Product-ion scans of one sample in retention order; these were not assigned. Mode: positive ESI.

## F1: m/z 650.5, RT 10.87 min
```text
[138.1,5];
[175.1,5];
[211.1,5];
[229.0,7];
[250.2,5];
[552.4,6];
[552.5,100];
[553.5,6];
[553.5,53];
[553.8,6];
[629.3,5];
[647.4,12];
[648.4,6];
[650.5,20]
```

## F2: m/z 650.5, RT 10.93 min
```text
[188.1,6];
[192.1,5];
[268.3,6];
[283.3,6];
[284.3,8];
[313.3,7];
[326.3,9];
[337.8,7];
[534.5,12];
[552.5,100];
[553.5,34];
[554.5,8];
[647.4,11];
[650.5,49]
```

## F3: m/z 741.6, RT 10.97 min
```text
[80.2,3];
[184.1,100];
[185.1,8];
[304.3,7];
[306.3,9];
[308.3,5];
[309.3,5];
[341.3,4];
[346.8,4];
[538.5,4];
[553.6,4];
[678.4,4];
[738.5,5];
[741.6,40]
```

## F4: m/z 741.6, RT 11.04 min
```text
[125.0,8];
[184.1,100];
[185.1,9];
[216.2,3];
[304.3,9];
[306.3,11];
[308.3,4];
[341.3,3];
[543.2,3];
[738.6,3];
[739.5,3];
[741.6,24]
```

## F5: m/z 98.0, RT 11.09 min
```text
[79.0,52];
[98.0,100]
```

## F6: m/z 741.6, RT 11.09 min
```text
[125.0,5];
[184.1,100];
[185.1,9];
[222.0,4];
[299.2,4];
[304.3,8];
[368.1,4];
[438.7,5];
[552.5,4];
[566.5,4];
[738.5,4];
[738.6,4];
[741.5,4];
[741.6,25]
```

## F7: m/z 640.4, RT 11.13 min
```text
[87.0,17];
[115.1,7];
[184.1,4];
[191.0,3];
[200.1,5];
[203.1,3];
[255.1,4];
[258.7,3];
[539.5,6];
[637.6,3];
[637.9,17];
[638.4,6];
[640.4,100];
[640.5,4]
```

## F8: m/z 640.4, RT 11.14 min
```text
[87.0,15];
[155.0,3];
[200.1,3];
[229.0,3];
[230.1,3];
[287.2,4];
[372.2,4];
[591.4,3];
[617.4,8];
[618.4,3];
[637.9,16];
[638.4,20];
[640.3,4];
[640.4,100]
```

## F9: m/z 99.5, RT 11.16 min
```text
[88.0,14];
[90.1,12];
[90.5,14];
[92.9,7];
[97.0,46];
[99.2,7];
[99.5,100];
[99.7,5]
```

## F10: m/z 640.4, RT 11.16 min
```text
[84.0,3];
[87.0,4];
[129.1,3];
[198.1,4];
[217.0,4];
[258.7,4];
[289.4,4];
[448.5,3];
[617.4,3];
[617.9,6];
[623.0,3];
[637.9,17];
[638.4,6];
[640.4,100]
```

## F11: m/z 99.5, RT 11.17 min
```text
[88.0,9];
[88.5,28];
[89.0,15];
[97.0,100];
[97.5,16];
[98.0,12];
[99.5,49];
[99.5,15];
[99.6,17]
```

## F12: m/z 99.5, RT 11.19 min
```text
[87.0,12];
[88.0,25];
[88.5,14];
[89.3,5];
[89.3,7];
[97.0,29];
[99.5,100]
```

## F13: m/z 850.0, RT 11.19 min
```text
[142.9,8];
[184.1,10];
[195.0,16];
[387.3,11];
[575.5,9];
[656.0,8];
[750.1,8];
[807.8,9];
[808.0,100];
[809.0,39];
[836.6,13];
[846.5,10];
[850.0,34];
[850.1,13]
```

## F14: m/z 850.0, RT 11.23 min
```text
[148.0,6];
[155.0,7];
[184.1,11];
[257.9,7];
[264.3,15];
[282.3,8];
[290.2,6];
[564.0,7];
[807.9,9];
[807.9,14];
[808.0,100];
[809.0,27];
[849.8,9];
[850.1,41]
```

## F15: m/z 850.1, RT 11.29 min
```text
[184.1,10];
[195.0,15];
[252.1,10];
[387.3,13];
[564.0,14];
[636.0,12];
[676.0,15];
[808.0,100];
[809.0,15];
[836.5,10];
[836.6,11];
[846.6,10];
[847.6,18];
[850.1,40]
```

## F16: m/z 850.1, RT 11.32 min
```text
[195.0,14];
[245.9,10];
[264.3,27];
[564.0,10];
[676.0,15];
[755.5,11];
[805.5,11];
[808.0,100];
[809.0,16];
[836.6,13];
[846.5,9];
[846.6,9];
[847.6,9];
[850.1,47]
```

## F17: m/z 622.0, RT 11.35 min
```text
[87.0,7];
[116.1,7];
[209.8,7];
[269.9,13];
[288.9,7];
[352.9,10];
[410.7,8];
[435.0,7];
[440.2,7];
[540.0,16];
[618.5,7];
[619.4,14];
[620.4,8];
[622.0,100]
```

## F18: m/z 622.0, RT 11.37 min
```text
[228.9,7];
[245.9,7];
[247.0,12];
[265.9,6];
[302.7,6];
[414.0,7];
[478.0,6];
[540.0,7];
[558.0,6];
[559.9,7];
[573.4,7];
[619.4,14];
[619.5,9];
[622.0,100]
```

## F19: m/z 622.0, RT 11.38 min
```text
[122.0,7];
[160.1,7];
[205.0,7];
[245.9,8];
[249.9,7];
[289.9,8];
[292.9,8];
[460.7,9];
[478.0,14];
[597.5,8];
[619.4,12];
[619.5,11];
[620.4,15];
[622.0,100]
```

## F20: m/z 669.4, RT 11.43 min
```text
[87.0,7];
[203.1,3];
[229.1,3];
[287.2,2];
[475.3,2];
[565.4,2];
[660.0,2];
[667.0,18];
[667.4,4];
[667.5,11];
[669.3,3];
[669.4,4];
[669.4,100];
[669.6,2]
```

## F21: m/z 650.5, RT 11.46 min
```text
[87.0,25];
[127.0,12];
[233.2,15];
[266.3,26];
[280.3,19];
[308.3,15];
[326.3,12];
[552.5,100];
[553.5,57];
[554.5,14];
[636.6,18];
[648.4,14];
[650.5,16];
[650.5,39]
```

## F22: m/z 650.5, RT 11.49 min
```text
[87.0,11];
[115.1,7];
[280.3,16];
[308.3,13];
[326.3,13];
[534.5,13];
[535.5,9];
[552.5,100];
[553.5,30];
[636.6,7];
[646.9,7];
[647.4,14];
[648.4,9];
[650.5,19]
```

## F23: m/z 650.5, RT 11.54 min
```text
[87.0,13];
[184.1,10];
[262.3,17];
[280.3,19];
[298.3,12];
[326.3,10];
[534.5,21];
[535.5,10];
[552.5,100];
[553.5,37];
[554.5,10];
[636.6,27];
[647.4,15];
[650.5,20]
```

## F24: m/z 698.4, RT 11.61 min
```text
[87.0,11];
[117.1,3];
[200.1,2];
[204.1,4];
[287.0,3];
[495.6,3];
[542.8,3];
[650.4,3];
[675.4,3];
[675.9,4];
[676.4,3];
[696.0,16];
[696.5,14];
[698.5,100]
```

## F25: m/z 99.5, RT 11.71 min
```text
[79.0,25];
[88.0,67];
[97.0,100];
[98.0,20];
[98.0,30];
[99.5,62]
```

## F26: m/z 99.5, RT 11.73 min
```text
[89.0,22];
[90.7,17];
[97.0,14];
[97.0,100];
[99.5,71]
```

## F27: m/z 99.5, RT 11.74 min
```text
[97.0,100];
[99.5,33]
```

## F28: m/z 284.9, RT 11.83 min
```text
[81.1,20];
[173.9,13];
[230.9,13];
[233.9,21];
[238.9,14];
[243.9,45];
[251.9,15];
[256.9,16];
[261.9,100];
[262.9,18];
[263.9,21];
[280.9,14];
[281.9,16];
[281.9,14]
```

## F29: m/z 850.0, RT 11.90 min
```text
[115.1,12];
[195.0,28];
[199.9,10];
[264.3,31];
[283.0,12];
[395.8,10];
[446.7,11];
[577.5,12];
[676.0,13];
[755.5,11];
[808.0,100];
[809.0,33];
[847.6,10];
[850.0,24]
```

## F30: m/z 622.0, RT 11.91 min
```text
[93.1,6];
[247.9,6];
[290.0,7];
[332.0,7];
[433.0,10];
[478.0,7];
[540.0,10];
[541.0,7];
[573.4,7];
[618.4,9];
[619.4,36];
[620.3,7];
[620.4,15];
[622.0,100]
```

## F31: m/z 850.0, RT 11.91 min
```text
[80.9,12];
[195.0,20];
[264.3,49];
[319.9,11];
[327.2,10];
[385.3,10];
[507.2,10];
[676.0,17];
[808.0,100];
[809.0,21];
[810.0,16];
[836.6,10];
[847.6,18];
[850.0,20]
```

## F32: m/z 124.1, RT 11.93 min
```text
[116.0,9];
[123.9,3];
[124.0,4];
[124.1,4];
[124.1,100];
[124.2,2];
[124.4,4]
```

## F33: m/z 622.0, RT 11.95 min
```text
[152.2,10];
[163.1,5];
[195.2,6];
[244.9,6];
[251.2,5];
[311.9,6];
[341.7,5];
[456.6,7];
[540.0,17];
[573.4,5];
[619.4,49];
[619.5,5];
[620.4,11];
[622.0,100]
```

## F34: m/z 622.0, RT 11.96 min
```text
[171.5,8];
[194.6,7];
[266.0,6];
[311.0,7];
[456.0,9];
[478.0,8];
[540.0,8];
[619.3,8];
[619.4,36];
[620.4,14];
[621.9,6];
[621.9,6];
[622.0,100];
[622.4,7]
```

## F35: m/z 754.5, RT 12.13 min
```text
[81.0,17];
[87.0,75];
[184.1,37];
[241.1,14];
[255.7,14];
[592.4,13];
[733.5,29];
[734.0,32];
[735.0,18];
[735.5,18];
[751.5,21];
[751.6,28];
[752.7,15];
[754.5,100]
```

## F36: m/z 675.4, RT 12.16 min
```text
[99.1,10];
[157.1,7];
[206.1,7];
[218.1,6];
[258.2,8];
[302.8,6];
[369.3,7];
[437.7,6];
[496.6,6];
[608.8,6];
[653.0,7];
[673.0,26];
[673.5,27];
[675.5,100]
```

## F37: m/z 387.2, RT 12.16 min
```text
[80.9,8];
[109.1,8];
[160.0,10];
[175.1,10];
[221.1,13];
[316.0,11];
[337.9,8];
[341.2,10];
[342.8,8];
[352.2,8];
[385.2,8];
[385.3,35];
[385.3,8];
[387.2,100]
```

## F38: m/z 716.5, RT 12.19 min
```text
[87.0,11];
[191.0,4];
[195.0,4];
[231.8,3];
[282.3,28];
[283.3,4];
[299.3,5];
[306.3,100];
[307.3,15];
[308.3,3];
[402.6,3];
[577.5,4];
[578.5,5];
[705.0,4]
```

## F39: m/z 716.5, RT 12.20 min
```text
[87.0,8];
[175.1,3];
[184.1,3];
[195.0,4];
[203.1,4];
[282.3,22];
[283.3,6];
[306.3,100];
[307.3,27];
[313.3,4];
[316.2,3];
[577.5,11];
[578.5,3];
[716.5,5]
```

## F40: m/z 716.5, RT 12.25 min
```text
[87.0,6];
[155.0,5];
[195.0,7];
[264.3,5];
[282.3,38];
[306.3,100];
[307.3,19];
[308.3,7];
[313.3,10];
[337.3,7];
[568.2,4];
[577.5,4];
[714.5,7];
[716.5,5]
```

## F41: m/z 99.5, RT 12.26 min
```text
[88.0,78];
[89.7,26];
[97.0,31];
[99.5,100]
```

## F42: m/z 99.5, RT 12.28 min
```text
[88.0,43];
[88.0,21];
[89.0,16];
[97.0,100];
[98.0,24];
[99.5,15];
[99.5,81];
[99.6,14]
```

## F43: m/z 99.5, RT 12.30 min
```text
[79.0,30];
[80.8,11];
[88.0,96];
[97.0,100];
[97.5,21];
[98.0,38];
[99.5,80]
```

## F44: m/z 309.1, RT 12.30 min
```text
[136.1,11];
[167.1,11];
[180.0,10];
[202.1,14];
[242.8,13];
[263.2,14];
[266.9,10];
[270.3,16];
[277.1,15];
[283.1,11];
[293.3,13];
[302.7,11];
[308.9,16];
[309.1,100]
```

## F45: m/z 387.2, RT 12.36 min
```text
[80.9,15];
[121.1,11];
[140.2,8];
[149.0,9];
[152.6,8];
[259.0,11];
[273.2,9];
[306.3,9];
[339.3,9];
[341.2,22];
[375.1,9];
[385.3,16];
[387.2,100];
[387.3,11]
```

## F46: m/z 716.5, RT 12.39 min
```text
[184.1,14];
[195.0,13];
[282.3,25];
[283.3,13];
[299.3,17];
[304.3,9];
[305.3,9];
[306.3,100];
[307.3,44];
[308.3,10];
[313.3,19];
[335.3,8];
[463.0,9];
[716.5,10]
```

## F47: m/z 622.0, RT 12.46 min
```text
[108.1,7];
[117.1,8];
[175.1,6];
[195.2,6];
[212.9,6];
[243.9,8];
[356.5,8];
[476.0,6];
[573.4,6];
[618.5,8];
[619.4,43];
[620.4,10];
[620.4,12];
[622.0,100]
```

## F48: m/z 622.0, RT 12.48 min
```text
[157.1,9];
[208.6,8];
[267.2,7];
[366.3,8];
[375.4,10];
[414.0,8];
[494.0,7];
[573.4,15];
[619.4,34];
[619.4,16];
[619.4,8];
[619.5,8];
[620.4,15];
[622.0,100]
```

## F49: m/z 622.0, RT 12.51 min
```text
[131.2,6];
[151.9,6];
[190.9,7];
[227.1,5];
[253.0,6];
[267.2,6];
[540.0,6];
[572.5,6];
[618.4,6];
[619.4,44];
[619.5,8];
[620.4,9];
[620.4,7];
[622.0,100]
```

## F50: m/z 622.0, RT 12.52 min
```text
[190.9,6];
[265.9,6];
[290.9,9];
[414.0,8];
[479.0,6];
[540.0,6];
[558.0,6];
[618.4,6];
[618.9,5];
[619.3,8];
[619.4,30];
[620.4,18];
[622.0,100];
[622.4,6]
```

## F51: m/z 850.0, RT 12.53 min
```text
[117.1,26];
[176.1,12];
[184.1,11];
[204.2,19];
[233.2,13];
[262.2,17];
[271.2,11];
[755.5,11];
[808.0,100];
[809.0,24];
[814.5,16];
[815.5,19];
[848.5,11];
[850.1,29]
```

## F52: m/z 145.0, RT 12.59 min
```text
[118.0,24];
[119.0,10];
[121.9,4];
[122.0,100];
[128.1,6];
[132.0,11];
[134.0,6];
[134.0,8];
[136.0,8];
[144.9,7];
[145.0,72]
```

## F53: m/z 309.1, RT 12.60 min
```text
[121.1,13];
[140.9,8];
[142.1,8];
[184.9,8];
[202.9,12];
[236.2,10];
[268.3,10];
[270.3,8];
[275.9,7];
[287.7,7];
[307.2,10];
[309.1,100];
[309.2,24];
[309.2,7]
```

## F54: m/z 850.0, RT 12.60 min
```text
[103.5,11];
[117.1,31];
[251.0,11];
[636.0,11];
[666.6,10];
[676.0,21];
[684.7,15];
[808.0,100];
[808.1,12];
[809.0,36];
[847.5,17];
[847.6,16];
[848.5,12];
[850.0,35]
```

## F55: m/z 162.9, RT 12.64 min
```text
[91.1,10];
[97.0,13];
[115.0,13];
[116.0,14];
[117.0,19];
[118.0,79];
[120.0,23];
[121.0,10];
[121.0,10];
[136.0,14];
[145.1,12];
[162.9,17];
[162.9,100];
[163.1,94]
```

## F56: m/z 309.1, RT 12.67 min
```text
[80.9,25];
[82.9,10];
[95.1,12];
[150.1,10];
[190.9,12];
[210.9,12];
[223.2,8];
[235.9,11];
[251.2,11];
[268.3,13];
[281.3,13];
[292.1,12];
[309.1,100];
[309.3,19]
```

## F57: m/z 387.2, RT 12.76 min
```text
[82.9,7];
[87.1,8];
[108.0,9];
[120.0,10];
[184.9,7];
[202.0,7];
[255.2,8];
[257.0,7];
[300.0,7];
[341.1,8];
[341.2,9];
[369.2,10];
[385.3,48];
[387.2,100]
```

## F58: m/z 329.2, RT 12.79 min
```text
[125.1,11];
[177.2,11];
[205.9,11];
[235.9,15];
[235.9,16];
[240.3,15];
[241.9,11];
[254.2,10];
[263.9,27];
[265.9,12];
[281.9,19];
[282.9,11];
[287.1,16];
[329.2,100]
```

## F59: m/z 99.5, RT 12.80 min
```text
[88.0,55];
[88.5,46];
[97.0,73];
[98.0,37];
[99.5,32];
[99.5,100]
```

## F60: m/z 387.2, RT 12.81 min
```text
[129.0,9];
[171.0,9];
[179.0,13];
[184.9,15];
[226.0,13];
[250.0,10];
[275.0,11];
[304.3,9];
[331.8,10];
[341.2,17];
[366.6,17];
[385.3,54];
[387.2,100];
[387.2,12]
```

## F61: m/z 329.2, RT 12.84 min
```text
[212.9,20];
[220.9,9];
[230.9,9];
[231.9,8];
[235.9,15];
[240.9,10];
[245.9,8];
[253.9,22];
[263.9,11];
[263.9,22];
[283.1,10];
[286.9,8];
[291.8,9];
[329.2,100]
```

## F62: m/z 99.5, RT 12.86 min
```text
[88.0,38];
[97.0,62];
[99.5,100]
```

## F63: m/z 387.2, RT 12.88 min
```text
[82.9,7];
[92.7,9];
[123.1,9];
[170.1,8];
[213.0,7];
[217.6,10];
[266.5,9];
[341.2,8];
[352.8,7];
[362.8,9];
[385.2,23];
[385.3,34];
[387.1,11];
[387.2,100]
```

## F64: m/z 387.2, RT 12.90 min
```text
[82.9,7];
[91.0,10];
[151.1,6];
[179.2,9];
[182.1,6];
[182.2,8];
[188.0,6];
[205.0,6];
[217.2,6];
[341.2,7];
[356.8,6];
[385.1,9];
[385.3,20];
[387.2,100]
```

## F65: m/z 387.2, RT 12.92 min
```text
[80.9,14];
[109.1,6];
[190.9,6];
[210.0,10];
[216.9,12];
[227.1,11];
[332.3,7];
[339.3,18];
[341.2,10];
[380.0,6];
[385.2,10];
[385.2,43];
[385.3,18];
[387.2,100]
```

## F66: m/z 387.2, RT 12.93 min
```text
[82.9,19];
[196.2,11];
[214.0,14];
[283.1,10];
[321.1,10];
[339.3,8];
[339.3,10];
[341.2,24];
[365.7,10];
[381.8,15];
[384.3,9];
[385.3,79];
[385.4,11];
[387.2,100]
```

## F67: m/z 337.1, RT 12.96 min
```text
[114.1,10];
[115.1,15];
[128.1,13];
[134.1,16];
[177.0,11];
[178.1,11];
[184.9,10];
[185.4,13];
[195.1,15];
[326.9,11];
[335.2,12];
[337.1,100];
[337.2,23];
[337.2,36]
```

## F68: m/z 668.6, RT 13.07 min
```text
[87.0,16];
[157.1,21];
[262.2,41];
[280.3,47];
[293.2,16];
[298.3,56];
[648.7,25];
[650.6,71];
[651.6,41];
[666.6,30];
[667.0,49];
[668.4,17];
[668.5,18];
[668.6,100]
```

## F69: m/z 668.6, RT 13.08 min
```text
[101.1,26];
[262.2,18];
[262.3,69];
[263.2,24];
[280.3,26];
[298.3,34];
[646.4,18];
[650.6,64];
[651.6,50];
[666.6,30];
[666.8,17];
[667.1,20];
[668.6,100];
[669.0,18]
```

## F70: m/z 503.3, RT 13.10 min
```text
[141.0,15];
[223.7,14];
[265.3,29];
[302.4,11];
[314.1,16];
[347.9,17];
[382.2,14];
[443.4,15];
[457.3,12];
[475.4,12];
[501.3,23];
[503.2,18];
[503.2,12];
[503.3,100]
```

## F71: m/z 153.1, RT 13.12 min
```text
[124.1,8];
[153.1,13];
[153.1,5];
[153.1,100]
```

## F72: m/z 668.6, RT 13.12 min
```text
[99.1,19];
[101.1,21];
[147.1,19];
[180.2,20];
[262.3,39];
[280.3,19];
[317.2,18];
[632.6,34];
[633.6,26];
[648.6,29];
[650.6,60];
[651.6,29];
[666.6,24];
[668.6,100]
```

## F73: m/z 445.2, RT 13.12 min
```text
[156.0,15];
[189.5,9];
[226.1,10];
[234.9,9];
[243.3,8];
[264.3,10];
[271.2,9];
[313.2,11];
[429.1,10];
[442.2,10];
[443.3,10];
[443.3,43];
[445.2,100];
[445.3,9]
```

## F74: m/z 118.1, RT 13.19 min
```text
[76.9,5];
[118.0,16];
[118.0,9];
[118.1,6];
[118.1,100]
```

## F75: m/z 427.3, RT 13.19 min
```text
[87.0,5];
[111.1,12];
[156.1,8];
[184.9,12];
[211.1,9];
[250.2,9];
[259.0,11];
[259.1,5];
[281.0,5];
[382.1,7];
[385.0,8];
[404.3,6];
[427.2,5];
[427.3,100]
```

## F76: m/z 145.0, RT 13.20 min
```text
[85.0,5];
[102.1,7];
[118.0,11];
[119.0,3];
[120.0,8];
[122.0,100];
[122.9,5];
[124.0,14];
[132.0,25];
[135.0,6];
[136.0,5];
[145.0,98];
[145.1,6]
```

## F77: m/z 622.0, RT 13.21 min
```text
[117.1,12];
[185.0,7];
[201.1,7];
[243.9,14];
[282.2,8];
[292.9,12];
[505.3,8];
[515.3,8];
[540.0,7];
[573.4,7];
[619.4,58];
[619.5,11];
[620.4,21];
[622.0,100]
```

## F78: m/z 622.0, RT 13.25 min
```text
[186.1,11];
[217.9,8];
[225.0,7];
[264.3,9];
[274.9,7];
[348.9,7];
[437.3,7];
[437.7,7];
[540.0,13];
[604.5,8];
[619.4,100];
[620.4,33];
[622.0,88];
[622.4,13]
```

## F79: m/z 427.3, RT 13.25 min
```text
[137.1,5];
[144.0,8];
[172.2,7];
[196.1,6];
[235.0,5];
[312.5,6];
[346.2,6];
[357.1,5];
[425.2,8];
[425.3,9];
[427.0,6];
[427.1,5];
[427.2,8];
[427.3,100]
```

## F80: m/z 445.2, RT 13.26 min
```text
[95.1,5];
[136.0,3];
[293.2,6];
[303.1,4];
[313.9,4];
[378.3,4];
[399.2,9];
[402.2,4];
[410.3,4];
[411.2,6];
[420.0,3];
[443.3,12];
[443.3,14];
[445.2,100]
```

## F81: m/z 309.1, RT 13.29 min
```text
[80.9,14];
[109.1,14];
[111.1,10];
[125.1,14];
[155.1,11];
[181.0,8];
[251.1,17];
[270.3,10];
[288.1,17];
[309.0,8];
[309.1,100];
[309.2,27];
[309.3,10];
[309.5,22]
```

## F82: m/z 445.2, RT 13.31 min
```text
[109.1,7];
[162.7,16];
[190.9,7];
[216.1,11];
[217.0,8];
[217.1,9];
[236.0,10];
[378.9,8];
[399.2,9];
[415.7,8];
[443.3,59];
[445.2,100];
[445.3,20];
[445.5,8]
```

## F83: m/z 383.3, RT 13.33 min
```text
[107.1,8];
[141.1,11];
[145.0,8];
[159.0,9];
[159.0,9];
[216.9,13];
[231.2,8];
[253.1,12];
[263.2,9];
[337.2,11];
[338.3,32];
[381.2,9];
[383.2,26];
[383.3,100]
```

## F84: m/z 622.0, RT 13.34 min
```text
[81.0,7];
[117.1,7];
[317.7,6];
[336.2,8];
[347.7,10];
[352.2,7];
[360.6,8];
[394.0,8];
[409.8,7];
[573.3,18];
[619.3,8];
[619.4,100];
[620.4,21];
[622.0,75]
```

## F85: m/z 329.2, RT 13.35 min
```text
[109.0,8];
[149.1,9];
[197.1,9];
[217.9,10];
[228.9,8];
[262.9,14];
[263.9,40];
[282.9,13];
[284.1,11];
[286.9,17];
[293.5,10];
[306.0,10];
[329.1,13];
[329.2,100]
```

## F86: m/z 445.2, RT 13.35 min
```text
[85.1,6];
[206.9,6];
[252.9,6];
[277.9,8];
[285.8,9];
[373.7,10];
[399.2,18];
[400.2,5];
[402.8,10];
[407.2,9];
[443.3,57];
[445.2,100];
[445.3,7];
[445.3,11]
```

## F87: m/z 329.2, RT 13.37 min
```text
[159.0,7];
[162.0,9];
[163.9,8];
[214.9,7];
[230.9,7];
[235.9,18];
[237.1,7];
[238.9,10];
[241.1,10];
[247.9,10];
[254.1,7];
[259.9,8];
[284.9,10];
[329.2,100]
```

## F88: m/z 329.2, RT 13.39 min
```text
[91.0,13];
[117.0,9];
[229.1,13];
[229.9,10];
[236.9,10];
[240.9,11];
[246.9,10];
[253.9,9];
[262.9,12];
[263.9,13];
[281.9,20];
[282.9,10];
[327.2,9];
[329.2,100]
```

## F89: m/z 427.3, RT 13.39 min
```text
[91.0,17];
[138.9,6];
[165.1,5];
[191.9,7];
[205.1,6];
[234.7,5];
[266.2,9];
[361.8,5];
[379.8,8];
[425.2,10];
[425.3,5];
[425.4,6];
[427.3,9];
[427.3,100]
```

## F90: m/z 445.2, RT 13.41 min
```text
[117.0,7];
[158.7,6];
[165.0,6];
[190.9,5];
[341.2,8];
[383.4,5];
[399.2,8];
[420.3,6];
[443.3,12];
[443.3,31];
[445.2,10];
[445.2,100];
[445.3,7];
[445.5,7]
```

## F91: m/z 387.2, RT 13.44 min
```text
[80.9,8];
[83.1,6];
[85.8,8];
[188.9,6];
[204.2,7];
[223.1,8];
[339.1,7];
[341.2,14];
[342.2,9];
[385.2,13];
[385.3,33];
[385.3,29];
[387.2,100];
[387.3,10]
```

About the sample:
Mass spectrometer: maXis
Study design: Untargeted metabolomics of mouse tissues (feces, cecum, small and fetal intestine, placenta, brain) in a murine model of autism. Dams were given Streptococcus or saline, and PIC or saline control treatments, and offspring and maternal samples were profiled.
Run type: blank
Project: CalTech murine model autism study
Tags: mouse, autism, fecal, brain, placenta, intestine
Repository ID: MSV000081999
